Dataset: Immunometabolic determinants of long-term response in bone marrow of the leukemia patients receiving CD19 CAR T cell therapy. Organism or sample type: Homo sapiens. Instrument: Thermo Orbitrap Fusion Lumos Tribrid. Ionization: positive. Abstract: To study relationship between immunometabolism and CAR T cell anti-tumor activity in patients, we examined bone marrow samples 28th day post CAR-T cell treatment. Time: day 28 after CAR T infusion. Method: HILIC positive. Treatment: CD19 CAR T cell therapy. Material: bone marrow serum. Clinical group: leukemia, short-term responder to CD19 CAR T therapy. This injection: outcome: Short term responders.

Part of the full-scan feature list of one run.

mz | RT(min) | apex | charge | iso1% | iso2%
308.026 | 0.89 | 1.8e6 | 1 | 19 | -
637.305 | 0.89 | 1.2e6 | 1 | 31 | -
337.274 | 0.89 | 1.1e6 | - | - | -
654.332 | 0.89 | 9.5e5 | - | - | -
383.101 | 0.89 | 8.9e5 | 1 | 27 | 24
359.028 | 0.89 | 7.5e5 | - | - | -
382.044 | 0.89 | 6.0e5 | - | - | -
503.108 | 0.89 | 5.9e5 | 1 | 41 | -
126.055 | 0.89 | 5.5e5 | - | - | -
124.076 | 0.89 | 4.0e5 | - | - | -
364.342 | 0.89 | 4.0e5 | - | - | -
395.206 | 0.89 | 3.6e5 | - | - | -
341.018 | 0.89 | 3.5e5 | - | - | -
636.556 | 0.89 | 3.1e5 | - | - | -
285.010 | 0.89 | 3.1e5 | - | - | -
283.048 | 0.89 | 2.8e5 | - | - | -
114.073 | 0.89 | 2.6e5 | - | - | -
322.078 | 0.90 | 1.3e6 | 1 | 30 | -
224.063 | 0.90 | 1.3e6 | - | - | -
473.318 | 0.90 | 1.1e6 | - | - | -
519.138 | 0.90 | 1.0e6 | 1 | 45 | -
114.091 | 0.90 | 9.8e5 | - | - | -
581.399 | 0.90 | 9.7e5 | - | - | -
537.149 | 0.90 | 8.8e5 | - | - | -
336.311 | 0.90 | 8.2e5 | - | - | -
225.061 | 0.90 | 8.1e5 | - | - | -
332.872 | 0.90 | 7.8e5 | - | - | -
249.059 | 0.90 | 6.6e5 | - | - | -
250.056 | 0.90 | 6.3e5 | - | - | -
416.265 | 0.90 | 6.2e5 | - | - | -
319.284 | 0.90 | 6.2e5 | - | - | -
264.090 | 0.90 | 6.1e5 | - | - | -
149.045 | 0.90 | 5.6e5 | - | - | -
225.043 | 0.90 | 5.1e5 | - | - | -
282.051 | 0.90 | 4.4e5 | - | - | -
327.093 | 0.90 | 4.3e5 | - | - | -
250.038 | 0.90 | 4.3e5 | - | - | -
457.120 | 0.90 | 4.0e5 | - | - | -
309.083 | 0.90 | 3.2e5 | - | - | -
283.030 | 0.90 | 3.1e5 | - | - | -
177.091 | 0.90 | 3.0e5 | - | - | -
83.060 | 0.91 | 2.0e6 | - | - | -
431.352 | 0.91 | 1.7e6 | 1 | 33 | -
352.357 | 0.91 | 1.4e6 | - | - | -
93.057 | 0.91 | 1.3e6 | - | - | -
357.215 | 0.91 | 1.1e6 | 2 | 29 | -
154.050 | 0.91 | 6.3e5 | - | - | -
168.011 | 0.91 | 5.9e5 | - | - | -
124.039 | 0.91 | 5.5e5 | - | - | -
570.442 | 0.91 | 4.7e5 | - | - | -
120.044 | 0.91 | 4.5e5 | - | - | -
498.804 | 0.91 | 4.3e5 | - | - | -
109.052 | 0.91 | 4.3e5 | - | - | -
363.180 | 0.91 | 2.3e5 | - | - | -
284.237 | 0.92 | 1.7e6 | 1 | 23 | -
74.096 | 0.92 | 1.6e6 | - | - | -
236.201 | 0.92 | 1.6e6 | - | - | -
566.411 | 0.92 | 1.6e6 | 1 | 44 | -
286.253 | 0.92 | 1.4e6 | - | - | -
296.295 | 0.92 | 1.2e6 | - | - | -
582.405 | 0.92 | 9.3e5 | - | - | -
312.326 | 0.92 | 6.6e5 | - | - | -
363.311 | 0.92 | 5.8e5 | - | - | -
565.403 | 0.92 | 5.2e5 | - | - | -
104.992 | 0.92 | 4.8e5 | - | - | -
186.995 | 0.92 | 2.9e5 | - | - | -
310.311 | 0.92 | 2.7e5 | - | - | -
328.110 | 0.92 | 2.7e5 | - | - | -
158.964 | 0.92 | 2.3e5 | - | - | -
284.295 | 0.93 | 1.4e6 | - | - | -
165.091 | 0.93 | 8.2e5 | - | - | -
104.107 | 0.93 | 7.5e5 | - | - | -
427.357 | 0.93 | 7.4e5 | - | - | -
380.337 | 0.93 | 6.7e5 | - | - | -
191.143 | 0.93 | 5.7e5 | - | - | -
490.371 | 0.93 | 5.6e5 | - | - | -
299.162 | 0.93 | 5.2e5 | - | - | -
428.363 | 0.93 | 4.8e5 | - | - | -
452.395 | 0.93 | 4.6e5 | - | - | -
284.186 | 0.93 | 2.8e5 | - | - | -
98.984 | 0.93 | 2.6e5 | - | - | -
310.201 | 0.93 | 2.0e5 | - | - | -
331.263 | 0.94 | 6.1e5 | - | - | -
303.232 | 0.94 | 5.0e5 | - | - | -
149.023 | 0.94 | 1.9e5 | - | - | -
585.428 | 0.95 | 1.6e6 | - | - | -
498.400 | 0.95 | 1.5e6 | - | - | -
211.133 | 0.95 | 5.7e5 | - | - | -
460.203 | 0.95 | 5.6e5 | - | - | -
151.097 | 0.95 | 4.8e5 | - | - | -
344.224 | 0.95 | 4.6e5 | - | - | -
229.144 | 0.95 | 4.6e5 | - | - | -
321.225 | 0.95 | 4.3e5 | - | - | -
496.421 | 0.95 | 3.7e5 | - | - | -
128.071 | 0.95 | 3.1e5 | - | - | -
137.096 | 0.95 | 2.9e5 | - | - | -
398.241 | 0.96 | 1.7e6 | - | - | -
96.044 | 0.96 | 1.7e6 | - | - | -
410.311 | 0.96 | 1.4e6 | - | - | -
95.085 | 0.96 | 1.2e6 | - | - | -
417.372 | 0.96 | 1.0e6 | 1 | 34 | -
415.357 | 0.96 | 1.0e6 | - | - | -
435.383 | 0.96 | 9.8e5 | - | - | -
209.154 | 0.96 | 9.4e5 | - | - | -
354.337 | 0.96 | 8.9e5 | - | - | -
424.327 | 0.96 | 8.4e5 | - | - | -
366.285 | 0.96 | 6.6e5 | - | - | -
383.331 | 0.96 | 5.6e5 | - | - | -
208.170 | 0.96 | 5.1e5 | - | - | -
173.133 | 0.96 | 4.7e5 | - | - | -
198.185 | 0.96 | 4.1e5 | - | - | -
321.243 | 0.96 | 3.9e5 | - | - | -
322.295 | 0.96 | 3.6e5 | - | - | -
408.369 | 0.96 | 3.4e5 | - | - | -
179.107 | 0.96 | 3.3e5 | - | - | -
219.057 | 0.96 | 3.3e5 | - | - | -
368.315 | 0.96 | 3.1e5 | - | - | -
101.060 | 0.96 | 3.0e5 | - | - | -
95.049 | 0.96 | 2.5e5 | - | - | -
256.300 | 0.96 | 2.3e5 | - | - | -
211.169 | 0.96 | 1.6e5 | - | - | -
396.296 | 0.96 | 2.0e6 | - | - | -
454.338 | 0.96 | 2.0e6 | - | - | -
377.326 | 0.96 | 2.0e6 | - | - | -
746.562 | 0.96 | 1.6e6 | - | - | -
352.321 | 0.96 | 1.6e6 | - | - | -
123.117 | 0.96 | 1.4e6 | - | - | -
512.379 | 0.96 | 1.1e6 | - | - | -
256.264 | 0.96 | 9.3e5 | - | - | -
491.374 | 0.96 | 8.5e5 | - | - | -
333.206 | 0.96 | 7.3e5 | - | - | -
305.269 | 0.96 | 5.7e5 | - | - | -
291.253 | 0.96 | 4.8e5 | - | - | -
407.352 | 0.96 | 2.5e5 | - | - | -
247.242 | 0.98 | 1.6e6 | - | - | -
498.364 | 0.98 | 1.5e6 | - | - | -
553.482 | 0.98 | 1.2e6 | - | - | -
253.162 | 0.98 | 9.8e5 | - | - | -
556.405 | 0.98 | 7.4e5 | - | - | -
368.301 | 0.98 | 7.1e5 | - | - | -
411.384 | 0.98 | 5.0e5 | - | - | -
440.322 | 0.98 | 1.9e6 | - | - | -
535.472 | 0.98 | 1.3e6 | - | - | -
484.366 | 0.98 | 1.3e6 | - | - | -
110.060 | 0.98 | 1.3e6 | - | - | -
115.054 | 0.98 | 1.1e6 | - | - | -
424.364 | 0.98 | 9.6e5 | - | - | -
543.477 | 0.98 | 7.9e5 | - | - | -
437.363 | 0.98 | 7.7e5 | - | - | -
600.433 | 0.98 | 7.2e5 | - | - | -
429.337 | 0.98 | 5.5e5 | - | - | -
135.044 | 0.98 | 4.9e5 | - | - | -
434.371 | 0.98 | 3.4e5 | - | - | -
249.160 | 0.98 | 3.2e5 | - | - | -
354.285 | 0.99 | 1.9e6 | - | - | -
542.390 | 0.99 | 1.4e6 | - | - | -
336.326 | 0.99 | 1.1e6 | - | - | -
520.378 | 0.99 | 7.2e5 | - | - | -
517.461 | 0.99 | 5.8e5 | - | - | -
351.253 | 1.00 | 1.4e6 | - | - | -
406.376 | 1.00 | 1.2e6 | - | - | -
426.307 | 1.00 | 1.2e6 | - | - | -
431.316 | 1.00 | 9.1e5 | - | - | -
298.274 | 1.00 | 6.2e5 | - | - | -
135.117 | 1.01 | 9.1e5 | - | - | -
477.341 | 1.02 | 1.8e6 | - | - | -
105.070 | 1.02 | 1.7e6 | - | - | -
107.085 | 1.02 | 1.6e6 | - | - | -
161.132 | 1.02 | 1.6e6 | - | - | -
389.341 | 1.02 | 1.5e6 | - | - | -
81.070 | 1.02 | 1.4e6 | - | - | -
549.450 | 1.02 | 1.1e6 | - | - | -
419.388 | 1.02 | 8.6e5 | - | - | -
293.211 | 1.02 | 8.1e5 | - | - | -
461.363 | 1.02 | 7.9e5 | - | - | -
433.331 | 1.02 | 6.1e5 | - | - | -
431.352 | 1.03 | 1.5e6 | - | - | -
133.101 | 1.03 | 9.8e5 | - | - | -
106.065 | 1.03 | 7.8e5 | - | - | -
147.117 | 1.03 | 7.0e5 | - | - | -
730.537 | 1.06 | 1.9e6 | - | - | -
235.679 | 1.08 | 1.4e6 | - | - | -
104.524 | 1.09 | 1.3e6 | - | - | -
126.136 | 1.09 | 1.1e6 | - | - | -
585.270 | 1.11 | 1.3e6 | - | - | -
281.247 | 1.11 | 6.8e5 | - | - | -
279.232 | 1.12 | 1.2e6 | - | - | -
96.044 | 1.12 | 9.6e5 | - | - | -
521.420 | 1.13 | 7.4e5 | - | - | -
240.181 | 1.14 | 1.3e6 | - | - | -
370.067 | 1.14 | 1.1e6 | - | - | -
406.065 | 1.14 | 7.0e5 | - | - | -
424.342 | 1.15 | 1.6e6 | - | - | -
458.332 | 1.15 | 7.5e5 | - | - | -
781.556 | 1.16 | 1.8e6 | - | - | -
733.557 | 1.16 | 1.7e6 | - | - | -
794.605 | 1.16 | 1.4e6 | 1 | 51 | -
488.343 | 1.16 | 9.1e5 | - | - | -
772.585 | 1.16 | 8.6e5 | 1 | 52 | -
256.075 | 1.16 | 7.5e5 | - | - | -
